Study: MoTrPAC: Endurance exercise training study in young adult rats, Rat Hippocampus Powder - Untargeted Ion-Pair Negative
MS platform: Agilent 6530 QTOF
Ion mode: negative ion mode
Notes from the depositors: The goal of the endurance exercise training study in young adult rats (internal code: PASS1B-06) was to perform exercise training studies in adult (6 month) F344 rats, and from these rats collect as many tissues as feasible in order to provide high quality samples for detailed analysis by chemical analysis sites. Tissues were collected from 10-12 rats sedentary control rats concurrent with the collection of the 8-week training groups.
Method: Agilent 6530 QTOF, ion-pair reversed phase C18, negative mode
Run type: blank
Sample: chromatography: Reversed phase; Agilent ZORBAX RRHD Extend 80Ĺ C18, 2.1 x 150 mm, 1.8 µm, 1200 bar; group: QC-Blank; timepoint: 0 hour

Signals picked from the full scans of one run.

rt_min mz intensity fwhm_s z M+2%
0.13 854.895 7.1e2 7 - -
0.15 492.943 1.1e3 8 - -
0.15 634.948 7.0e2 12 - -
0.17 656.945 1.1e3 12 - -
0.17 712.883 9.7e2 13 - -
0.18 572.937 1.2e3 7 - -
0.18 766.897 7.8e2 14 - -
0.18 726.840 6.2e2 7 - -
0.20 940.909 6.6e2 8 - -
0.22 508.937 8.7e2 7 - -
0.22 716.921 8.5e2 6 - -
0.22 678.958 7.6e2 7 - -
0.22 774.912 7.4e2 9 - -
0.23 648.922 9.4e2 6 - -
0.25 616.920 1.2e3 15 - -
0.25 534.922 1.1e3 8 - -
0.25 696.924 8.9e2 12 - -
0.25 530.917 6.8e2 7 - -
0.27 614.929 1.6e3 8 - -
0.27 732.926 8.6e2 8 - -
0.28 522.974 1.1e3 15 - -
0.28 650.926 9.9e2 7 - -
0.28 450.918 8.5e2 27 - -
0.28 712.950 6.4e2 7 - -
0.30 155.071 9.8e2 9 - -
0.32 236.972 8.1e2 15 - -
0.33 730.852 6.7e2 7 - -
0.35 858.914 7.0e2 20 - -
0.37 678.962 7.1e2 7 - -
0.37 798.932 6.8e2 4 - -
0.37 590.938 6.3e2 11 - -
0.40 634.887 1.1e3 20 - -
0.40 652.923 1.1e3 10 - -
0.40 650.895 1.0e3 9 - -
0.40 714.882 6.3e2 9 - -
0.42 710.899 8.4e2 8 - -
0.42 550.951 7.7e2 26 - -
0.42 983.990 6.9e2 14 - -
0.43 656.957 1.0e3 8 - -
0.43 594.942 7.9e2 9 - -
